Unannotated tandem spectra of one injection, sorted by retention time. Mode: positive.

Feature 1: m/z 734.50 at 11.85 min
peakList = {336.0493: 61, 338.0484: 100, 340.0431: 82, 342.0410: 36, 391.0495: 49, 393.0464: 43, 444.0540: 44, 446.0477: 47, 446.0566: 40, 448.0459: 33}

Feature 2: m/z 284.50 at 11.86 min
peakList = {75.0237: 100, 76.0239: 11, 117.0697: 15, 242.2267: 12}

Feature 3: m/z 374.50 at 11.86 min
peakList = {75.0237: 100, 77.0221: 11, 117.0697: 26, 118.0301: 5, 242.2245: 7, 242.2289: 8, 256.2026: 7, 256.2072: 10, 286.2173: 91, 287.2204: 21}

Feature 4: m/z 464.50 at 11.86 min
peakList = {71.0817: 44, 73.0623: 100, 89.0581: 41, 133.0810: 48, 145.1192: 44, 149.0210: 81, 149.0399: 51, 149.0434: 54, 177.0405: 42, 286.2173: 41}

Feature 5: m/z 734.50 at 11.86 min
peakList = {336.0499: 59, 338.0464: 100, 340.0437: 85, 342.0391: 37, 391.0475: 50, 391.0530: 50, 393.0471: 59, 444.0519: 51, 444.0578: 46, 446.0486: 59}

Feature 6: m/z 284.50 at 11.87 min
peakList = {75.0238: 100, 76.0240: 16, 77.0222: 4, 117.0698: 22, 242.2266: 17}

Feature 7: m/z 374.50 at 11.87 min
peakList = {75.0238: 100, 77.0198: 6, 77.0222: 5, 117.0713: 24, 118.0317: 4, 242.2288: 6, 256.2047: 8, 286.2171: 64, 287.2202: 17, 288.2203: 4}

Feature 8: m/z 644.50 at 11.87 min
peakList = {89.0582: 31, 117.0713: 18, 133.0843: 46, 177.1118: 25, 328.2631: 100, 329.2631: 22, 338.0436: 21, 459.2702: 25, 503.3084: 21, 644.4955: 26}

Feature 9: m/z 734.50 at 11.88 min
peakList = {285.0443: 35, 336.0496: 63, 338.0462: 100, 340.0434: 92, 342.0388: 40, 391.0499: 58, 393.0468: 58, 444.0544: 56, 446.0481: 60, 448.0493: 41}

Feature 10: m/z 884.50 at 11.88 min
peakList = {101.0552: 69, 346.2674: 67, 445.0447: 47, 446.0451: 52, 551.0530: 52, 552.0568: 100, 553.0581: 86, 554.0504: 69, 606.0546: 49, 608.0494: 49}

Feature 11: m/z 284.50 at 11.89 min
peakList = {75.0236: 100, 76.0251: 14, 77.0221: 3, 117.0696: 20, 242.2266: 13}

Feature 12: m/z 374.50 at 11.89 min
peakList = {75.0236: 98, 77.0209: 10, 117.0712: 29, 129.0168: 9, 242.2266: 9, 256.2025: 14, 256.2093: 17, 286.2148: 100, 287.2131: 17, 287.2203: 23}

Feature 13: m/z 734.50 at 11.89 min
peakList = {285.0419: 37, 336.0523: 63, 338.0463: 100, 340.0435: 90, 342.0388: 42, 391.0500: 53, 393.0469: 50, 444.0546: 46, 446.0513: 49, 448.0465: 33}

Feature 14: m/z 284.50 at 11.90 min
peakList = {75.0237: 100, 76.0252: 18, 77.0209: 3, 117.0697: 21, 118.0730: 3, 242.2265: 19, 243.2286: 3, 243.2330: 4}

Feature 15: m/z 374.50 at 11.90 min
peakList = {75.0237: 100, 77.0197: 7, 77.0222: 8, 117.0712: 24, 242.2265: 6, 256.2069: 10, 256.2137: 8, 286.2170: 66, 287.2153: 13, 287.2225: 14}

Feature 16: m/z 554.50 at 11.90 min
peakList = {89.0568: 73, 133.0842: 100, 177.1098: 36, 221.1400: 9, 327.2007: 44, 328.1990: 9, 371.2245: 58, 372.2280: 11, 415.2505: 19, 512.4185: 12}

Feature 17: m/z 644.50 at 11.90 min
peakList = {89.0568: 65, 133.0842: 98, 177.1098: 53, 286.2098: 15, 328.2655: 100, 329.2629: 22, 338.0435: 20, 340.0329: 13, 459.2822: 49, 503.3051: 24}

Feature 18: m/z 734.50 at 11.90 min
peakList = {285.0441: 36, 336.0495: 62, 338.0461: 100, 340.0433: 88, 342.0413: 36, 391.0470: 52, 393.0467: 50, 444.0513: 52, 446.0509: 55, 448.0461: 35}

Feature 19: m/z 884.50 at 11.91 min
peakList = {346.2725: 100, 446.0509: 51, 551.0529: 50, 551.0662: 52, 552.0566: 84, 553.0580: 77, 554.0502: 57, 555.0534: 47, 606.0580: 49, 607.0515: 50}

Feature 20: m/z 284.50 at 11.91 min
peakList = {75.0237: 100, 76.0252: 20, 77.0197: 4, 77.0221: 4, 117.0697: 25, 118.0699: 3, 242.2266: 22}

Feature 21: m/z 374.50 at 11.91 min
peakList = {75.0237: 100, 76.0227: 5, 77.0209: 12, 117.0697: 32, 242.2266: 9, 242.2310: 10, 286.2172: 89, 287.2155: 21, 287.2203: 22, 288.2156: 6}

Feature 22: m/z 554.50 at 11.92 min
peakList = {89.0568: 74, 133.0826: 100, 177.1099: 40, 221.1359: 9, 327.2009: 60, 328.1992: 9, 371.2220: 52, 372.2364: 7, 415.2566: 15, 512.4156: 15}

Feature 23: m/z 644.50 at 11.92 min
peakList = {89.0554: 25, 117.0681: 18, 133.0858: 39, 177.1099: 20, 286.2195: 12, 328.2657: 100, 329.2632: 20, 338.0463: 17, 340.0383: 15, 459.2735: 23}

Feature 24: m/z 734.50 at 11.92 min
peakList = {285.0443: 33, 336.0497: 66, 338.0463: 100, 340.0435: 89, 342.0415: 42, 391.0500: 54, 393.0469: 55, 444.0516: 46, 446.0483: 58, 448.0465: 38}

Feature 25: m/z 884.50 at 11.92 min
peakList = {346.2727: 100, 446.0513: 47, 472.5538: 48, 551.0667: 60, 552.0571: 88, 553.0585: 78, 554.0574: 80, 555.0638: 47, 605.0485: 51, 606.0551: 58}

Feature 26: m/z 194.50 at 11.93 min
peakList = {75.0212: 15, 75.0261: 23, 77.0370: 25, 90.9005: 14, 91.0512: 87, 92.8990: 19, 108.9586: 19, 119.0467: 100, 131.9314: 16, 192.1386: 32}

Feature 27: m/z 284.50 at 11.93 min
peakList = {75.0224: 100, 76.0239: 24, 77.0209: 5, 117.0697: 23, 118.0715: 4, 242.2268: 17}

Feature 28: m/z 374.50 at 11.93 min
peakList = {75.0236: 87, 76.0251: 5, 77.0221: 8, 89.0581: 6, 117.0697: 23, 195.1200: 8, 242.2268: 11, 286.2174: 100, 287.2205: 23, 288.2182: 5}

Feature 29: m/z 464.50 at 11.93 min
peakList = {71.0841: 14, 89.0581: 100, 133.0842: 89, 149.0417: 20, 149.0451: 20, 177.1080: 27, 177.1137: 24, 177.1174: 17, 239.1478: 65, 283.1734: 74}

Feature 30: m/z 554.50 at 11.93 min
peakList = {89.0567: 85, 133.0842: 100, 177.1118: 45, 221.1402: 10, 327.1986: 74, 328.2046: 12, 371.2278: 45, 415.2627: 11, 509.3906: 10, 512.4098: 17}

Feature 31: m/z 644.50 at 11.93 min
peakList = {89.0567: 20, 117.0727: 23, 133.0842: 27, 177.1099: 16, 286.2198: 12, 328.2634: 100, 329.2660: 26, 338.0439: 12, 614.4813: 22, 644.5038: 12}

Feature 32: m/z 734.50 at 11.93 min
peakList = {336.0474: 44, 336.0526: 50, 338.0465: 100, 340.0464: 70, 391.0504: 52, 393.0445: 52, 393.0501: 47, 444.0550: 68, 446.0517: 77, 448.0469: 50}

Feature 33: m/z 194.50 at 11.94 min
peakList = {75.0209: 12, 75.0234: 17, 91.0522: 100, 92.9001: 17, 119.0402: 33, 119.0464: 97, 131.9278: 22, 133.9232: 16, 192.1284: 20, 192.1342: 39}

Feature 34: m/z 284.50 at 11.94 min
peakList = {75.0234: 100, 76.0236: 14, 117.0694: 18, 242.2263: 15}

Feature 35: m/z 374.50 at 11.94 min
peakList = {71.0838: 7, 75.0234: 100, 77.0206: 11, 89.0565: 7, 117.0709: 29, 195.1196: 8, 242.2263: 10, 286.2168: 98, 287.2199: 24, 288.2224: 6}

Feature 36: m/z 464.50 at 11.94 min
peakList = {71.0838: 16, 89.0578: 100, 133.0806: 73, 133.0839: 79, 149.0413: 18, 149.0447: 17, 177.1076: 21, 239.1430: 58, 239.1473: 59, 283.1728: 65}

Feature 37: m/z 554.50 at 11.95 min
peakList = {89.0565: 92, 133.0822: 100, 177.1058: 43, 221.1313: 17, 327.1954: 65, 371.2244: 31, 509.4024: 19, 512.4058: 16, 512.4249: 19, 526.4280: 19}

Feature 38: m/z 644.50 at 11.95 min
peakList = {89.0565: 15, 117.0724: 21, 133.0822: 22, 177.1076: 13, 286.2192: 11, 328.2653: 100, 329.2704: 21, 338.0485: 17, 340.0406: 12, 614.4767: 11}

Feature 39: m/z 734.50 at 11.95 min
peakList = {336.0468: 61, 336.0519: 58, 338.0459: 100, 340.0432: 80, 342.0385: 40, 391.0497: 61, 393.0466: 52, 444.0513: 53, 446.0509: 54, 448.0491: 39}

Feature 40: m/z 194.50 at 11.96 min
peakList = {75.0225: 20, 75.0250: 23, 77.0358: 30, 91.0512: 90, 91.0566: 55, 92.8991: 20, 92.9018: 26, 119.0468: 100, 192.1308: 27, 192.1347: 32}

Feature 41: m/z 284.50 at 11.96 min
peakList = {75.0225: 100, 76.0252: 17, 77.0210: 4, 117.0698: 21, 118.0715: 3, 242.2267: 15}

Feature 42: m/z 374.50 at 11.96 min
peakList = {71.0842: 7, 75.0225: 100, 77.0210: 7, 89.0568: 8, 117.0698: 26, 195.1200: 8, 242.2245: 10, 242.2311: 10, 286.2173: 96, 287.2180: 23}

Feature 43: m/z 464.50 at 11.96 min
peakList = {71.0830: 26, 85.0991: 22, 89.0582: 94, 133.0827: 100, 149.0245: 27, 149.0434: 41, 177.1081: 30, 239.1478: 84, 283.1732: 63, 328.2632: 22}

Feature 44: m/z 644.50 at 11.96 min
peakList = {89.0568: 13, 117.0713: 17, 133.0827: 20, 177.1118: 12, 328.2607: 100, 328.2888: 11, 329.2683: 24, 338.0515: 15, 340.0514: 12, 614.4736: 11}

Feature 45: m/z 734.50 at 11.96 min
peakList = {285.0444: 34, 336.0498: 62, 338.0464: 100, 340.0462: 87, 342.0416: 42, 391.0529: 60, 393.0470: 57, 444.0547: 52, 446.0514: 54, 448.0496: 39}

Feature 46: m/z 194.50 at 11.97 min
peakList = {75.0260: 21, 90.8990: 26, 90.9017: 20, 91.0523: 91, 91.0550: 58, 119.0465: 100, 131.9263: 18, 192.1322: 20, 192.1362: 29, 192.1420: 28}

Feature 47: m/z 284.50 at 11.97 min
peakList = {75.0235: 100, 76.0250: 17, 77.0208: 4, 117.0695: 17, 242.2284: 13}

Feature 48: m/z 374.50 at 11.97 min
peakList = {71.0840: 6, 75.0247: 100, 77.0220: 7, 85.1002: 5, 117.0710: 22, 242.2262: 6, 286.2166: 71, 287.2197: 18, 288.2151: 5, 288.2198: 5}

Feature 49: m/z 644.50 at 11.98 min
peakList = {89.0566: 8, 117.0695: 19, 133.0839: 15, 177.0401: 8, 285.0461: 7, 286.2118: 11, 328.2651: 100, 329.2676: 24, 338.0482: 16, 340.0429: 13}

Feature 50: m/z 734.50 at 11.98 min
peakList = {285.0437: 40, 336.0491: 69, 338.0482: 100, 340.0455: 94, 342.0434: 46, 391.0521: 66, 393.0490: 60, 444.0537: 56, 446.0504: 61, 448.0486: 42}

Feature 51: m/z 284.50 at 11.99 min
peakList = {75.0233: 100, 76.0248: 16, 77.0205: 3, 117.0707: 17, 242.2279: 14}

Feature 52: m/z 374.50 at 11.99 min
peakList = {71.0838: 5, 75.0245: 100, 77.0218: 9, 117.0722: 22, 242.2279: 8, 286.2161: 80, 287.2192: 17, 288.2169: 5, 288.2217: 5, 288.2265: 4}

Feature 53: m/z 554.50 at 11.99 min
peakList = {89.0577: 83, 101.0575: 22, 133.0836: 100, 175.1305: 23, 177.1054: 37, 177.1129: 36, 327.1920: 33, 495.3923: 38, 512.4075: 28, 539.4055: 28}

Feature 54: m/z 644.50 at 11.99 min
peakList = {117.0692: 23, 133.0820: 11, 133.0869: 11, 286.2185: 12, 328.2645: 100, 328.2824: 24, 329.2619: 26, 329.2696: 23, 338.0476: 15, 340.0423: 12}

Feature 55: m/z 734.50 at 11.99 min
peakList = {285.0432: 35, 336.0485: 63, 338.0450: 100, 340.0423: 87, 342.0402: 40, 391.0486: 55, 393.0483: 53, 444.0530: 50, 446.0497: 52, 448.0449: 34}

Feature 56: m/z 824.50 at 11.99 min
peakList = {133.0836: 42, 444.0620: 42, 446.0557: 40, 497.0514: 41, 499.0566: 40, 501.0469: 42, 552.0519: 39, 790.5834: 100, 791.5712: 36, 791.5950: 44}

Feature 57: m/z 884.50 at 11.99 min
peakList = {346.2715: 100, 445.0523: 55, 446.0497: 53, 472.5491: 51, 551.0581: 68, 552.0519: 76, 552.0718: 79, 553.0533: 78, 554.0555: 62, 605.0568: 61}

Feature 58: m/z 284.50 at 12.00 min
peakList = {75.0237: 100, 76.0252: 14, 77.0222: 3, 117.0696: 18, 242.2285: 13}

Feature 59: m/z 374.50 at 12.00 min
peakList = {71.0829: 5, 75.0237: 100, 76.0252: 5, 77.0209: 9, 89.0554: 5, 117.0711: 24, 242.2307: 11, 286.2167: 89, 287.2198: 25, 288.2175: 5}

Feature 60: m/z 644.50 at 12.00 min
peakList = {89.0581: 14, 117.0711: 18, 133.0825: 20, 177.1097: 12, 286.2191: 12, 328.2625: 100, 329.2677: 28, 338.0482: 17, 340.0429: 14, 459.2725: 18}

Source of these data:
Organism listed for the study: Water
Run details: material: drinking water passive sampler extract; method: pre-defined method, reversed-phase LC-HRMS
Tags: Network
